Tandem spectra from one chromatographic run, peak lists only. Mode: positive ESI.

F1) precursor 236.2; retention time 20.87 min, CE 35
86.1: 0.60
87.1: 0.38
151.2: 0.11
166.1: 1.00
221.1: 0.05

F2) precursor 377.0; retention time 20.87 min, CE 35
308.0: 0.30
309.0: 1.00
361.0: 0.02

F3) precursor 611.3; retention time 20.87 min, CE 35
195.1: 0.14
236.2: 0.07
365.2: 0.06
366.2: 0.13
369.2: 0.10
397.2: 0.46
398.2: 0.93
399.3: 0.20
437.2: 0.12
448.2: 0.43
449.2: 1.00
450.3: 0.20
578.3: 0.26
579.3: 0.10

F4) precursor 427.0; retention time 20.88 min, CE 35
278.1: 0.21
278.9: 0.02
307.0: 0.03
308.2: 0.02
371.0: 0.02
381.0: 0.06
383.1: 0.07
395.0: 0.10
396.0: 0.05
398.6: 0.02
408.9: 0.08
410.4: 0.11
411.0: 1.00
412.0: 0.26

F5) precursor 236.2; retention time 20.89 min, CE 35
86.1: 0.65
87.1: 0.37
151.2: 0.11
166.1: 1.00
208.9: 0.01
221.1: 0.03

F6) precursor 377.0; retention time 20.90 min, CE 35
308.0: 0.31
309.0: 1.00
361.0: 0.02

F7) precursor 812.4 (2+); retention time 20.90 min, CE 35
667.0: 0.09
680.0: 0.08
680.7: 0.38
681.5: 0.18
723.3: 0.10
737.2: 1.00
737.9: 0.29
738.5: 0.11
788.9: 0.17
789.6: 0.13
794.3: 0.08
802.8: 0.06
1165.6: 0.09
1166.5: 0.10

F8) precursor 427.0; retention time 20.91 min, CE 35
278.2: 0.11
354.0: 0.02
366.1: 0.04
381.3: 0.03
383.1: 0.03
384.1: 0.03
386.2: 0.02
395.1: 0.06
396.1: 0.05
409.2: 0.05
410.4: 0.12
411.0: 1.00
412.0: 0.28
413.0: 0.03

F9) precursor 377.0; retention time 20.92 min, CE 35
308.0: 0.29
308.9: 1.00
360.9: 0.01

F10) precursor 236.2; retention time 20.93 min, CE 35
86.1: 0.57
87.2: 0.30
151.1: 0.09
166.2: 1.00
208.1: 0.01
221.1: 0.03

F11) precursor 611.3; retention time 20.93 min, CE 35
195.1: 0.13
365.3: 0.06
366.2: 0.11
369.3: 0.08
397.3: 0.44
398.3: 1.00
399.3: 0.17
436.3: 0.09
437.3: 0.12
448.2: 0.42
449.2: 0.98
450.2: 0.19
578.3: 0.31
579.2: 0.09

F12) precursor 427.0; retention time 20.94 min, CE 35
278.2: 0.13
308.1: 0.02
354.2: 0.02
367.8: 0.02
381.2: 0.03
383.0: 0.05
386.0: 0.02
394.9: 0.05
395.9: 0.03
408.3: 0.03
409.1: 0.05
410.9: 1.00
412.0: 0.23
427.0: 0.02

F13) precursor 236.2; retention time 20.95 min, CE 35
86.1: 0.56
87.2: 0.32
151.0: 0.08
166.1: 1.00
207.7: 0.02
221.2: 0.04

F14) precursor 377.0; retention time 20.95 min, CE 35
308.0: 0.32
309.0: 1.00
361.1: 0.01

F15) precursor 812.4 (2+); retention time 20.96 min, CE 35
667.1: 0.11
680.3: 0.23
681.2: 0.36
722.7: 0.08
723.7: 0.14
737.2: 1.00
738.0: 0.42
788.8: 0.16
789.7: 0.10
794.2: 0.08
802.7: 0.11
1165.5: 0.08
1166.5: 0.13
1223.6: 0.07

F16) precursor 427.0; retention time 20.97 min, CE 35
278.1: 0.14
279.2: 0.04
355.5: 0.02
366.1: 0.02
380.5: 0.06
381.2: 0.02
382.8: 0.03
394.9: 0.03
396.0: 0.04
408.9: 0.06
410.3: 0.09
411.0: 1.00
411.9: 0.28
426.9: 0.03

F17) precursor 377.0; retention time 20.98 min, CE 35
308.0: 0.29
309.0: 1.00
335.9: 0.01
361.1: 0.01

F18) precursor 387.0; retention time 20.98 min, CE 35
338.1: 0.10
339.1: 0.20
340.0: 0.11
350.1: 0.58
351.1: 0.61
353.0: 0.59
354.0: 0.64
354.9: 0.39
355.9: 0.40
367.3: 0.11
367.9: 0.41
368.8: 0.45
370.9: 1.00
371.9: 0.85

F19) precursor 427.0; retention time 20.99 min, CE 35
278.2: 0.11
307.3: 0.04
355.1: 0.03
366.2: 0.03
380.4: 0.05
382.9: 0.03
395.1: 0.06
396.2: 0.05
406.2: 0.03
409.3: 0.06
410.9: 1.00
412.0: 0.33
414.8: 0.03
426.9: 0.04

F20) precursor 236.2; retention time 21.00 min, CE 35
86.1: 0.69
87.3: 0.35
151.1: 0.08
166.1: 1.00
208.1: 0.01
221.2: 0.04

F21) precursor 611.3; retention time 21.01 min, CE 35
195.1: 0.14
196.2: 0.06
236.2: 0.06
366.3: 0.13
369.2: 0.11
397.4: 0.49
398.3: 0.89
399.2: 0.15
437.2: 0.13
448.2: 0.45
449.2: 1.00
450.2: 0.18
578.2: 0.32
579.4: 0.07

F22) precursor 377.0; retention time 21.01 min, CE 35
308.0: 0.33
309.0: 1.00
361.1: 0.05

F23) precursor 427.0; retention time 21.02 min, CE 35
278.1: 0.15
279.2: 0.04
338.0: 0.03
354.0: 0.03
366.4: 0.04
383.0: 0.03
384.0: 0.03
385.7: 0.03
395.1: 0.04
396.0: 0.03
406.7: 0.03
410.3: 0.17
411.0: 1.00
411.9: 0.32

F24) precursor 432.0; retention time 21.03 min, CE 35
340.2: 0.02
341.1: 0.02
355.3: 0.02
386.2: 0.03
396.3: 0.04
399.0: 0.47
400.0: 0.29
404.2: 0.02
413.2: 0.47
414.2: 0.26
415.0: 1.00
415.9: 0.42
418.6: 0.03
422.8: 0.03

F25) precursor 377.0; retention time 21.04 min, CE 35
308.0: 0.30
309.0: 1.00
345.0: 0.01
361.1: 0.04

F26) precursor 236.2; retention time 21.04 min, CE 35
86.1: 0.61
87.2: 0.38
151.1: 0.10
166.2: 1.00
221.2: 0.03

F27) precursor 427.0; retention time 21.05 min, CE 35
278.2: 0.11
279.2: 0.03
307.0: 0.03
338.1: 0.03
381.1: 0.04
382.6: 0.03
384.5: 0.04
385.8: 0.04
395.0: 0.05
396.1: 0.07
397.2: 0.03
409.1: 0.08
411.0: 1.00
412.0: 0.40

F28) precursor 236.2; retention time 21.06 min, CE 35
86.1: 0.60
87.2: 0.37
151.1: 0.08
166.1: 1.00
221.1: 0.03

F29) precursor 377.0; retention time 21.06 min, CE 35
308.0: 0.37
309.0: 1.00
361.0: 0.03

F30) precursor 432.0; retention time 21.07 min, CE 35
318.3: 0.03
342.9: 0.04
385.5: 0.05
388.0: 0.03
396.2: 0.10
399.0: 0.54
400.0: 0.58
411.8: 0.05
413.1: 0.39
414.1: 0.59
415.0: 0.83
416.0: 1.00
422.6: 0.04
425.3: 0.05

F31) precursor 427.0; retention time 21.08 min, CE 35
278.1: 0.13
279.1: 0.03
308.3: 0.02
340.3: 0.02
351.1: 0.03
383.0: 0.05
384.1: 0.03
385.1: 0.02
394.9: 0.02
396.0: 0.03
399.8: 0.03
409.1: 0.05
410.9: 1.00
412.0: 0.29

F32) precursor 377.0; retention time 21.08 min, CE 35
308.0: 0.33
309.0: 1.00
361.0: 0.01

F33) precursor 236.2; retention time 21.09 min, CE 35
86.1: 0.64
87.2: 0.33
151.1: 0.08
166.2: 1.00
221.1: 0.04

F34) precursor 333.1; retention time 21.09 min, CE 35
250.1: 0.63
258.1: 0.26
276.5: 0.22
287.2: 0.89
291.9: 0.51
304.0: 0.22
304.9: 0.40
305.9: 0.48
306.8: 0.28
308.0: 0.71
314.9: 0.30
317.1: 0.42
318.0: 1.00
325.8: 0.26

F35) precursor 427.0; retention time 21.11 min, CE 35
278.1: 0.15
278.9: 0.04
350.9: 0.04
366.1: 0.04
367.1: 0.04
381.0: 0.04
383.1: 0.05
395.1: 0.03
396.0: 0.07
407.9: 0.03
409.2: 0.05
410.0: 0.10
411.0: 1.00
411.9: 0.37

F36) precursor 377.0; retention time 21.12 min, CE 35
308.0: 0.41
309.0: 1.00
345.1: 0.02
361.0: 0.03

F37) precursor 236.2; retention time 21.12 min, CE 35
86.1: 0.58
87.1: 0.35
151.1: 0.10
166.2: 1.00
221.1: 0.04

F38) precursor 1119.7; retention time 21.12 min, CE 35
396.8: 0.74
779.1: 1.00
788.2: 0.23

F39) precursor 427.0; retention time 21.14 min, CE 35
278.1: 0.13
279.2: 0.02
307.0: 0.01
324.9: 0.01
351.1: 0.02
352.1: 0.02
367.1: 0.02
380.8: 0.02
395.1: 0.10
395.9: 0.02
408.2: 0.02
409.1: 0.04
410.9: 1.00
412.0: 0.20

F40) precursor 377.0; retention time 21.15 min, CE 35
308.0: 0.31
308.9: 1.00
361.1: 0.01

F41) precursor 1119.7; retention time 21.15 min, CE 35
1076.8: 1.00
1092.6: 0.26
1115.1: 0.16

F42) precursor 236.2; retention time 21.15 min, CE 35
86.1: 0.63
87.2: 0.32
151.1: 0.10
166.1: 1.00
221.1: 0.03

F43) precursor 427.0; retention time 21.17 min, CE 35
278.2: 0.09
279.1: 0.04
340.6: 0.02
352.2: 0.02
354.0: 0.02
380.9: 0.03
382.8: 0.04
395.0: 0.04
396.2: 0.03
408.8: 0.04
410.1: 0.07
411.0: 1.00
412.0: 0.24
413.0: 0.03

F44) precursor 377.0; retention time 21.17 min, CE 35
308.0: 0.32
309.0: 1.00
336.0: 0.01
360.9: 0.02

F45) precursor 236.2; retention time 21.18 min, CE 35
86.1: 0.64
87.2: 0.35
151.1: 0.09
166.1: 1.00
221.1: 0.03

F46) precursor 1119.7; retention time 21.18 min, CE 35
974.1: 0.50
1013.7: 0.27
1074.1: 1.00
1104.2: 0.80

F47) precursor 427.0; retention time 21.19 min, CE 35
278.1: 0.14
279.1: 0.03
338.1: 0.03
352.0: 0.03
354.2: 0.05
355.1: 0.03
382.9: 0.04
386.0: 0.04
395.0: 0.11
396.0: 0.05
408.3: 0.03
409.1: 0.05
410.9: 1.00
412.0: 0.33

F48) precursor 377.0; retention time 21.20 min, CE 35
308.0: 0.29
308.9: 1.00
361.1: 0.02

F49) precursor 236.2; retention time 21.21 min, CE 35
86.1: 0.63
87.1: 0.36
151.2: 0.08
166.1: 1.00
221.3: 0.03

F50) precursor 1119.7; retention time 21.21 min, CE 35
665.5: 1.00

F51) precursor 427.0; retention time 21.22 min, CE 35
278.1: 0.09
279.2: 0.02
354.0: 0.02
367.2: 0.01
380.9: 0.01
383.0: 0.03
385.7: 0.03
394.9: 0.05
396.1: 0.04
409.2: 0.03
411.0: 1.00
412.0: 0.15
412.9: 0.02
427.1: 0.01

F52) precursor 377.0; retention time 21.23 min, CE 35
308.0: 0.31
309.0: 1.00
361.0: 0.01

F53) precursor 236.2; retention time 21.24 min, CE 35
86.1: 0.59
87.2: 0.29
151.1: 0.07
166.1: 1.00
221.2: 0.04

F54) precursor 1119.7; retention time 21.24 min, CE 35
495.3: 0.53
890.0: 0.65
1021.2: 1.00

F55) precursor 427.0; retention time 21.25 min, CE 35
278.2: 0.12
279.3: 0.04
307.0: 0.02
310.9: 0.02
366.3: 0.02
380.9: 0.04
383.1: 0.02
394.8: 0.06
396.0: 0.03
398.7: 0.02
408.8: 0.03
409.9: 0.07
411.0: 1.00
412.0: 0.35

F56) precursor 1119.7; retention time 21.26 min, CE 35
667.4: 0.21
864.3: 0.91
995.3: 0.15
1005.6: 0.35
1061.8: 1.00

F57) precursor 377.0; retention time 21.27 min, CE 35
308.1: 0.34
309.0: 1.00
361.0: 0.04

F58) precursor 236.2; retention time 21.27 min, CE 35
86.1: 0.55
87.2: 0.33
151.1: 0.07
166.1: 1.00
208.0: 0.01
221.2: 0.03

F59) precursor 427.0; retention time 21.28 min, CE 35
278.2: 0.17
279.2: 0.03
352.0: 0.03
354.4: 0.03
382.9: 0.05
386.3: 0.04
394.9: 0.08
396.0: 0.05
397.1: 0.03
403.7: 0.03
408.6: 0.04
409.3: 0.05
410.9: 1.00
411.9: 0.33

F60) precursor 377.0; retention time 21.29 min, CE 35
308.0: 0.35
309.0: 1.00
361.0: 0.02

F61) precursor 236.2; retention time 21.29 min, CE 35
86.1: 0.65
87.1: 0.34
151.1: 0.08
166.1: 1.00
208.1: 0.02
221.2: 0.03

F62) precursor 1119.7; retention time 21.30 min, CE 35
944.0: 1.00

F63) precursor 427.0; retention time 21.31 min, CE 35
278.1: 0.10
279.1: 0.05
310.3: 0.03
366.1: 0.03
381.1: 0.03
382.8: 0.05
395.1: 0.03
397.1: 0.02
408.0: 0.03
409.0: 0.04
410.9: 1.00
412.0: 0.23
418.4: 0.03
426.8: 0.02

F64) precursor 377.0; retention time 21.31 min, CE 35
308.0: 0.34
309.0: 1.00
361.1: 0.03

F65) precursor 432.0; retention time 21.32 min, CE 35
246.1: 0.03
371.5: 0.02
386.0: 0.02
387.1: 0.02
390.7: 0.03
392.5: 0.02
396.3: 0.03
399.0: 0.84
400.1: 0.47
413.1: 0.57
414.2: 0.37
415.1: 1.00
416.0: 0.52
417.4: 0.03

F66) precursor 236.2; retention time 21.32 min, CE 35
86.1: 0.60
87.1: 0.32
151.1: 0.06
166.1: 1.00
221.2: 0.02

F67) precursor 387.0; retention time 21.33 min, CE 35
339.0: 0.15
340.0: 0.15
350.0: 0.15
351.0: 0.61
353.1: 0.19
354.0: 0.70
355.1: 0.12
355.9: 0.37
356.8: 0.04
368.1: 0.17
368.9: 0.45
370.9: 0.25
371.9: 1.00
373.5: 0.04

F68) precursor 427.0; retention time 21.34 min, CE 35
278.1: 0.14
279.2: 0.04
351.0: 0.03
354.6: 0.02
380.3: 0.04
381.2: 0.04
383.0: 0.05
395.1: 0.08
396.1: 0.04
397.3: 0.02
408.5: 0.02
409.3: 0.04
410.9: 1.00
412.1: 0.28

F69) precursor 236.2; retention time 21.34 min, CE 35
86.1: 0.63
87.1: 0.34
151.2: 0.08
166.1: 1.00
208.0: 0.01
221.1: 0.04

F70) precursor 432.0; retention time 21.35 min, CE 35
265.9: 0.05
344.2: 0.02
361.0: 0.03
368.1: 0.03
385.3: 0.03
386.7: 0.03
399.0: 0.55
400.1: 0.64
413.2: 0.43
414.1: 0.40
415.0: 1.00
416.0: 0.95
416.9: 0.03
422.8: 0.05

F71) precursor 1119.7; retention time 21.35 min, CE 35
667.4: 0.17
1058.4: 1.00

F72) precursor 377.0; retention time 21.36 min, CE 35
308.0: 0.34
309.0: 1.00
345.0: 0.01
361.0: 0.05

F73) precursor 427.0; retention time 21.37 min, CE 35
278.1: 0.14
366.2: 0.06
368.1: 0.02
381.1: 0.03
383.1: 0.03
394.4: 0.03
395.1: 0.04
397.1: 0.02
409.1: 0.04
411.0: 1.00
412.0: 0.27
413.1: 0.03
418.0: 0.02
427.1: 0.03

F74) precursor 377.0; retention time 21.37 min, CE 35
308.0: 0.31
309.1: 1.00
361.1: 0.02

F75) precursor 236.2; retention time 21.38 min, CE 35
86.2: 0.56
87.2: 0.33
151.2: 0.08
166.1: 1.00
208.1: 0.01
221.2: 0.04

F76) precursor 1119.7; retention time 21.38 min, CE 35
485.2: 0.45
796.6: 0.14
935.5: 0.55
975.7: 1.00
1091.8: 0.34
1101.3: 0.43
1103.7: 0.41
1104.5: 0.13

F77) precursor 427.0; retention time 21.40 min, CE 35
278.2: 0.15
338.2: 0.02
339.0: 0.02
351.0: 0.03
366.2: 0.03
381.0: 0.05
395.0: 0.03
396.1: 0.03
408.3: 0.03
409.2: 0.04
410.9: 1.00
412.0: 0.30
413.0: 0.03
418.6: 0.02

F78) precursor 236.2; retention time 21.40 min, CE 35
86.1: 0.60
87.1: 0.30
151.1: 0.08
166.1: 1.00
221.1: 0.03

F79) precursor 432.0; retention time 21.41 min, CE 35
296.2: 0.02
344.0: 0.03
360.5: 0.02
385.3: 0.02
396.1: 0.02
399.0: 0.60
400.1: 0.31
411.5: 0.05
413.0: 0.43
414.2: 0.29
415.0: 1.00
416.0: 0.57
416.9: 0.03
423.2: 0.05

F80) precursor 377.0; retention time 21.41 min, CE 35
308.0: 0.36
309.0: 1.00
361.0: 0.03

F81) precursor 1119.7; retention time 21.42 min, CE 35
734.9: 0.22
769.8: 0.55
961.5: 0.45
1082.4: 1.00

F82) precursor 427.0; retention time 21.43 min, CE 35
278.1: 0.10
308.0: 0.02
351.1: 0.03
366.3: 0.02
367.5: 0.03
380.3: 0.03
383.0: 0.04
394.9: 0.05
396.1: 0.05
408.7: 0.06
409.4: 0.04
411.0: 1.00
412.1: 0.43
427.2: 0.06

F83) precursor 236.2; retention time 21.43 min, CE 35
86.1: 0.62
87.2: 0.34
151.2: 0.07
166.1: 1.00
221.1: 0.03

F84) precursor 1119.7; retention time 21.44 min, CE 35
908.3: 0.35
997.3: 0.26
1089.2: 0.34
1096.8: 0.14
1102.2: 0.41
1105.9: 0.25
1115.7: 1.00

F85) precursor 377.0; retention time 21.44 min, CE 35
308.0: 0.30
309.0: 1.00
344.8: 0.01
361.0: 0.05

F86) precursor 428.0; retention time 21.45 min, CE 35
185.0: 0.05
278.0: 0.07
279.2: 0.07
315.3: 0.04
383.9: 0.08
386.8: 0.06
391.0: 0.04
397.2: 0.07
409.2: 0.05
410.0: 0.09
411.3: 0.22
412.1: 1.00
413.1: 0.68
428.1: 0.06

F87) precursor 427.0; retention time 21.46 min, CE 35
204.0: 0.02
278.2: 0.16
279.1: 0.05
310.0: 0.02
383.1: 0.05
395.0: 0.02
396.0: 0.05
397.1: 0.04
408.3: 0.04
409.2: 0.02
410.4: 0.03
411.1: 1.00
412.1: 0.43
418.8: 0.04

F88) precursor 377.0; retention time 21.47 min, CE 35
308.0: 0.30
309.0: 1.00
361.0: 0.03

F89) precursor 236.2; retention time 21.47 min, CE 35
86.1: 0.68
87.1: 0.37
151.1: 0.10
166.1: 1.00
221.1: 0.05

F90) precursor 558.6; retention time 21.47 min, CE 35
456.5: 0.11
462.4: 0.77
465.7: 0.10
471.7: 1.00
497.2: 0.05
498.0: 0.04
503.4: 0.17
509.2: 0.04
537.5: 0.04
540.7: 0.03
543.9: 0.15
546.1: 0.02
546.9: 0.22
547.5: 0.05

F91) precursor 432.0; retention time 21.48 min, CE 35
343.1: 0.02
348.8: 0.02
361.1: 0.03
385.1: 0.02
396.2: 0.03
399.0: 0.68
400.0: 0.49
411.4: 0.02
413.0: 0.47
414.1: 0.36
415.0: 1.00
416.1: 0.63
422.9: 0.04
423.6: 0.03

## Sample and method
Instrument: LTQ-FT (Thermo Fisher Scientific)
Sample: a blank or control run
Dataset: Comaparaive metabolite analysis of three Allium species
